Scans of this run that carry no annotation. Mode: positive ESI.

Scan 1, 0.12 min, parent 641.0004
602.0196 (100) / 582.0259 (18) / 617.9641 (15) / 154.0838 (14) / 622.0184 (14) / 202.9603 (13) / 603.0202 (13) / 543.0052 (13) / 619.9822 (12) / 394.9574 (11)

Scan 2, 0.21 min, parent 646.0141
644.0129 (100) / 602.0295 (10) / 504.3716 (10) / 363.6739 (10) / 295.9015 (10) / 153.0589 (9) / 510.8800 (9) / 376.0002 (9) / 491.3167 (9) / 372.9646 (9)

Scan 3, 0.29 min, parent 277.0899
277.0883 (100) / 130.0902 (13) / 144.0655 (9) / 143.0762 (8) / 142.0105 (7) / 167.0317 (7) / 93.0575 (6) / 240.0972 (6) / 138.0907 (6) / 119.0150 (5)

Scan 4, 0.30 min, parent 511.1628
511.1629 (100) / 277.0887 (12) / 509.1424 (3) / 259.0791 (3) / 354.1014 (2) / 347.1119 (2) / 265.0818 (2) / 258.0980 (2) / 187.0555 (2) / 347.0867 (2)

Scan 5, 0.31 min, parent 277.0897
277.0891 (100) / 110.9736 (13) / 149.0237 (10) / 201.0457 (9) / 173.0810 (9) / 84.9638 (8) / 245.0367 (8) / 121.0322 (8) / 155.0246 (8) / 158.9940 (7)

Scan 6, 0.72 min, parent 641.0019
602.0182 (100) / 520.0016 (37) / 582.0143 (35) / 603.0225 (28) / 540.0013 (27) / 313.2128 (25) / 579.9722 (24) / 618.0331 (23) / 565.9622 (23) / 320.9801 (21)

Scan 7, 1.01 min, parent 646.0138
644.0099 (100) / 602.0264 (11) / 643.7548 (10) / 646.0139 (10) / 426.4021 (9) / 530.0513 (9) / 515.5053 (9) / 493.8404 (8) / 170.0886 (8) / 145.0520 (7)

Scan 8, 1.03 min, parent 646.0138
644.0087 (100) / 365.2034 (12) / 131.9596 (11) / 321.7965 (11) / 289.0841 (11) / 243.0296 (10) / 352.9560 (10) / 270.9353 (9) / 398.8630 (9) / 523.6945 (9)

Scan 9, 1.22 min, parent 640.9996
602.0183 (100) / 518.0045 (34) / 582.0051 (32) / 494.4767 (28) / 562.0120 (25) / 603.0222 (23) / 455.9802 (23) / 434.8846 (21) / 519.9974 (20) / 290.9361 (20)

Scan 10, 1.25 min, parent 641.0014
602.0176 (100) / 603.0290 (28) / 540.0020 (17) / 485.3283 (15) / 504.2643 (15) / 462.0548 (15) / 569.0126 (15) / 308.9875 (14) / 569.7859 (14) / 490.2374 (14)

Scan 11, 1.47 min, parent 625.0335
622.0279 (100) / 623.0316 (34) / 540.0048 (15) / 477.9895 (7) / 558.0172 (5) / 393.9695 (5) / 541.0086 (5) / 475.9936 (5) / 455.9850 (4) / 413.9753 (4)

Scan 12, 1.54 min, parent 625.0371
622.0284 (100) / 623.0305 (31) / 540.0043 (13) / 477.9876 (6) / 475.9915 (5) / 558.0149 (5) / 541.0074 (4) / 393.9694 (3) / 455.9872 (3) / 415.9700 (2)

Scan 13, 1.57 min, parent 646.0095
644.0094 (100) / 228.9152 (12) / 432.8761 (10) / 646.0076 (10) / 471.8498 (10) / 383.7225 (10) / 431.1776 (9) / 622.0367 (9) / 387.8540 (9) / 514.8419 (9)

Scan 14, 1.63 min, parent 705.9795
705.9760 (100) / 602.0231 (28) / 685.9758 (16) / 644.0154 (15) / 622.0410 (12) / 645.0129 (11) / 603.0210 (11) / 480.0171 (10) / 84.9601 (9) / 555.9471 (9)

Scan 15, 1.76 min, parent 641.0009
602.0220 (100) / 603.0372 (21) / 122.0009 (20) / 328.0933 (19) / 228.9695 (19) / 426.3407 (18) / 435.9842 (17) / 582.0125 (17) / 374.9638 (16) / 564.4785 (16)

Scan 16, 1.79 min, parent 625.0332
622.0286 (100) / 623.0315 (33) / 540.0050 (15) / 477.9886 (6) / 558.0152 (5) / 475.9930 (4) / 541.0074 (3) / 393.9696 (3) / 455.9866 (3) / 413.9768 (2)

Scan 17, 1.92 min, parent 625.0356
622.0287 (100) / 623.0309 (35) / 540.0058 (14) / 477.9877 (6) / 541.0081 (5) / 558.0148 (4) / 393.9703 (4) / 475.9911 (4) / 455.9868 (3) / 415.9709 (3)

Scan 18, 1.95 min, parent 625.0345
622.0281 (100) / 623.0307 (32) / 540.0046 (17) / 477.9893 (6) / 558.0138 (5) / 475.9926 (5) / 393.9694 (5) / 455.9844 (4) / 413.9777 (3) / 541.0053 (3)

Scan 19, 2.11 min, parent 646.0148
644.0079 (100) / 622.0380 (13) / 292.8550 (11) / 416.3907 (10) / 643.9157 (10) / 467.5490 (9) / 111.0456 (8) / 599.9830 (8) / 515.9338 (8) / 325.3833 (8)

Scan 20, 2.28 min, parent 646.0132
644.0090 (100) / 289.0130 (15) / 547.6059 (9) / 603.0356 (8) / 436.0751 (8) / 480.3958 (8) / 331.0092 (8) / 363.3665 (8) / 529.9458 (8) / 576.7210 (8)

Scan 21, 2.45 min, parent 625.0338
622.0283 (100) / 623.0308 (38) / 540.0041 (14) / 477.9876 (7) / 393.9704 (5) / 558.0145 (5) / 475.9941 (4) / 541.0078 (4) / 455.9863 (4) / 415.9711 (3)

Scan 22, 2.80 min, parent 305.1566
305.1590 (100) / 161.0714 (16) / 207.0423 (15) / 208.9596 (15) / 186.0451 (15) / 245.8939 (15) / 121.0409 (14) / 218.9168 (14) / 237.9087 (12) / 140.9957 (12)

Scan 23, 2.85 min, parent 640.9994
602.0224 (100) / 603.0215 (25) / 622.0305 (22) / 140.0341 (18) / 518.0069 (17) / 125.0679 (16) / 637.9605 (15) / 186.0830 (15) / 582.0187 (14) / 641.0054 (14)

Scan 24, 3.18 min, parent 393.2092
393.2088 (100) / 183.1118 (21) / 95.0531 (18) / 172.0947 (16) / 391.1854 (14) / 331.9433 (14) / 327.9924 (14) / 166.9991 (13) / 209.0814 (13) / 355.3318 (13)

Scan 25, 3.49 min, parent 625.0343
622.0283 (100) / 623.0309 (37) / 540.0054 (16) / 477.9887 (6) / 558.0166 (6) / 475.9916 (5) / 393.9709 (5) / 455.9855 (4) / 541.0084 (4) / 413.9760 (3)

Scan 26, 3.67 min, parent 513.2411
186.1131 (100) / 268.1138 (74) / 172.0966 (73) / 101.0601 (15) / 87.0472 (13) / 269.1187 (12) / 187.1157 (11) / 188.1145 (9) / 173.0991 (9) / 270.1206 (8)

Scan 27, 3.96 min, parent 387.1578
180.1018 (100) / 115.9582 (15) / 181.1053 (12) / 159.1219 (12) / 328.1869 (12) / 245.1625 (11) / 101.1110 (11) / 239.8508 (11) / 231.1044 (11) / 107.0514 (11)

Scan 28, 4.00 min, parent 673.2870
673.2894 (100) / 344.1716 (88) / 345.1761 (64) / 343.1623 (58) / 469.2556 (40) / 548.2050 (20) / 303.1719 (13) / 118.9936 (13) / 185.0891 (13) / 468.2397 (13)

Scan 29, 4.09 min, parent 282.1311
101.0601 (100) / 186.1132 (46) / 200.1343 (23) / 93.0709 (20) / 102.0638 (18) / 225.1200 (18) / 220.0745 (18) / 98.9778 (18) / 226.1264 (18) / 257.0813 (17)

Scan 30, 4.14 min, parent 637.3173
344.1698 (100) / 602.0154 (52) / 343.1643 (36) / 637.3215 (22) / 622.0270 (22) / 268.1158 (21) / 540.0045 (20) / 469.2552 (19) / 165.0318 (17) / 147.0776 (16)

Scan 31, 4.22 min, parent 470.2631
345.1802 (100) / 470.2639 (35) / 346.1853 (20) / 159.1149 (13) / 432.3345 (11) / 103.0575 (11) / 351.2233 (11) / 246.1014 (10) / 257.0708 (10) / 269.1841 (10)

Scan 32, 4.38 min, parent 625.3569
622.0277 (100) / 623.0304 (33) / 540.0043 (15) / 477.9880 (5) / 558.0161 (5) / 468.2466 (4) / 475.9912 (4) / 541.0070 (3) / 455.9861 (3) / 393.9686 (3)

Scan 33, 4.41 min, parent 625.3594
622.0272 (100) / 623.0300 (36) / 540.0034 (16) / 477.9893 (7) / 393.9688 (5) / 558.0153 (5) / 541.0062 (4) / 455.9846 (4) / 475.9913 (3) / 413.9778 (3)

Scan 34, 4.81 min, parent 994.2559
373.2332 (100) / 644.0104 (46) / 374.2358 (19) / 645.0095 (11) / 544.5910 (8) / 462.3882 (7) / 355.2264 (6) / 228.1699 (6) / 696.1044 (6) / 175.1218 (6)

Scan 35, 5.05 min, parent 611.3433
168.1017 (100) / 150.0927 (69) / 293.1855 (56) / 275.1757 (34) / 169.1032 (20) / 233.1678 (16) / 572.8939 (13) / 458.0039 (12) / 237.1030 (12) / 162.0241 (12)

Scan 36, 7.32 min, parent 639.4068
639.4039 (100) / 172.1004 (13) / 172.9842 (9) / 409.1451 (9) / 553.2982 (9) / 459.9591 (9) / 173.1362 (8) / 222.9715 (8) / 302.1068 (8) / 414.3047 (8)

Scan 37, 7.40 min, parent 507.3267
507.3266 (100) / 155.0628 (13) / 426.8419 (11) / 240.1158 (11) / 175.0325 (10) / 449.2257 (10) / 491.0966 (10) / 225.0188 (10) / 282.9682 (10) / 316.9080 (10)

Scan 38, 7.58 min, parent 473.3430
473.3463 (100) / 163.1446 (15) / 184.8890 (14) / 135.1163 (12) / 187.1104 (12) / 250.8965 (11) / 153.0048 (11) / 194.9212 (11) / 111.9821 (11) / 418.8980 (10)

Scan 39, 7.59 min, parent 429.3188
429.3177 (100) / 311.2932 (19) / 312.3007 (9) / 413.2691 (9) / 80.9478 (7) / 134.1083 (7) / 119.0847 (6) / 125.0613 (6) / 81.0711 (6) / 254.0999 (6)

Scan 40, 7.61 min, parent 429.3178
429.3177 (100) / 311.2909 (29) / 285.2368 (9) / 348.9003 (8) / 182.9827 (8) / 427.2855 (8) / 318.9178 (8) / 136.9692 (7) / 225.0932 (7) / 216.1752 (7)

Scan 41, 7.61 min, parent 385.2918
385.2933 (100) / 324.3271 (17) / 87.0454 (9) / 155.9801 (7) / 253.9637 (7) / 230.9926 (7) / 161.1320 (6) / 257.9141 (6) / 383.3416 (6) / 357.1744 (6)

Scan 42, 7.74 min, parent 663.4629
663.4606 (100) / 184.9378 (8) / 305.1866 (8) / 352.9711 (8) / 176.9103 (8) / 133.0835 (8) / 222.1411 (8) / 263.8709 (8) / 523.8631 (7) / 626.9874 (7)

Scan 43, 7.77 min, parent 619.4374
540.0065 (100) / 558.0159 (43) / 477.9882 (39) / 475.9913 (23) / 415.9742 (21) / 619.4373 (20) / 393.9698 (18) / 455.9859 (16) / 331.9536 (13) / 413.9757 (12)

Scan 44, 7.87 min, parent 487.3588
487.3612 (100) / 159.1221 (10) / 229.0781 (7) / 97.9909 (7) / 405.0618 (6) / 149.0494 (6) / 355.2124 (6) / 468.1783 (6) / 172.1017 (6) / 212.0850 (5)

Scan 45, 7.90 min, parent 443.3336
443.3341 (100) / 275.0386 (10) / 307.2569 (9) / 368.9596 (9) / 187.0990 (8) / 125.0859 (8) / 128.9578 (8) / 191.1455 (8) / 149.0963 (8) / 281.9826 (8)

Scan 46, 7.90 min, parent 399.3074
399.3066 (100) / 201.1270 (8) / 287.2040 (8) / 243.9451 (8) / 279.9631 (7) / 100.9552 (7) / 123.9943 (7) / 223.1469 (7) / 150.9779 (7) / 186.9631 (7)

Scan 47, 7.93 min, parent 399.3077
399.3052 (100) / 115.9668 (19) / 233.1553 (15) / 80.9495 (12) / 287.1993 (12) / 249.9780 (11) / 130.9659 (11) / 136.0911 (11) / 100.9581 (10) / 159.0818 (10)

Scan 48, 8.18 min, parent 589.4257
589.4264 (100) / 587.5452 (9) / 558.0095 (8) / 186.1132 (7) / 412.3004 (7) / 151.0684 (7) / 355.0401 (6) / 180.1086 (6) / 156.9502 (6) / 266.1595 (6)

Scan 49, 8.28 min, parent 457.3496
457.3471 (100) / 183.1174 (10) / 224.9413 (9) / 174.9970 (7) / 184.8879 (7) / 165.0932 (6) / 281.0686 (6) / 164.9388 (6) / 377.2700 (6) / 151.9420 (6)

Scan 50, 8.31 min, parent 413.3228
413.3227 (100) / 147.1211 (14) / 184.0629 (14) / 213.0502 (14) / 297.1641 (13) / 100.9313 (13) / 160.0815 (13) / 204.0924 (13) / 309.0997 (13) / 283.2025 (12)

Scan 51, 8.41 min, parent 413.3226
413.3262 (100) / 184.8877 (12) / 93.0691 (8) / 257.1295 (8) / 175.1510 (8) / 215.1477 (8) / 315.1516 (8) / 163.9126 (8) / 371.1664 (8) / 217.1880 (8)

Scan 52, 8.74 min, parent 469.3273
469.3298 (100) / 172.0508 (26) / 319.2584 (22) / 147.0439 (16) / 189.1660 (14) / 382.1318 (13) / 190.0890 (13) / 239.1557 (13) / 187.0345 (12) / 173.1308 (11)

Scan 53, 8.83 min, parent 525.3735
525.3732 (100) / 184.8935 (5) / 164.9244 (4) / 213.0850 (4) / 195.0377 (4) / 206.1536 (4) / 343.0719 (4) / 242.8537 (4) / 459.8094 (4) / 308.8895 (4)

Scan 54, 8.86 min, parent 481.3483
481.3474 (100) / 329.2452 (14) / 180.1110 (10) / 144.0886 (9) / 436.1210 (9) / 185.1540 (9) / 244.1156 (8) / 276.8114 (8) / 371.8058 (8) / 379.2298 (8)

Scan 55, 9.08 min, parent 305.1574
305.1529 (100) / 135.0633 (11) / 177.1273 (10) / 238.0992 (10) / 244.1345 (10) / 203.0870 (9) / 246.1423 (9) / 107.0803 (9) / 187.0936 (8) / 203.1817 (8)

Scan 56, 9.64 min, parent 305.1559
305.1583 (100) / 262.1299 (12) / 287.0261 (11) / 221.0727 (11) / 198.1321 (10) / 249.1585 (10) / 113.0620 (9) / 228.0860 (9) / 156.0572 (9) / 150.1003 (9)

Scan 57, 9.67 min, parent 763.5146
101.0705 (100) / 97.0797 (17) / 102.0750 (11) / 137.0530 (6) / 285.0086 (6) / 59.0575 (6) / 244.8463 (6) / 369.8039 (6) / 670.9896 (6) / 506.6605 (6)

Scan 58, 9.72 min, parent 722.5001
685.4330 (100) / 495.2653 (22) / 607.3881 (22) / 551.3235 (15) / 664.4581 (12) / 552.3293 (11) / 496.2660 (11) / 609.3843 (11) / 663.4534 (9) / 608.3991 (9)

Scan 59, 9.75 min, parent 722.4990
685.4343 (100) / 607.3922 (24) / 551.3261 (23) / 495.2607 (21) / 608.3857 (9) / 663.4556 (8) / 664.4539 (8) / 496.2651 (7) / 552.3293 (6) / 457.9443 (3)

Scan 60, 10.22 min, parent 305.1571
305.1561 (100) / 303.1495 (22) / 208.1081 (18) / 113.0571 (10) / 107.0597 (10) / 134.0853 (10) / 109.0787 (9) / 150.0169 (9) / 191.1316 (9) / 150.9608 (9)

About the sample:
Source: Rattus norvegicus
Instrument: maXis
Material: feces
Method: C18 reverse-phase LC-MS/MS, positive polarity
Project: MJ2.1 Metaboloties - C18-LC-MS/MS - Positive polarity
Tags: MJ2.1 metabolites
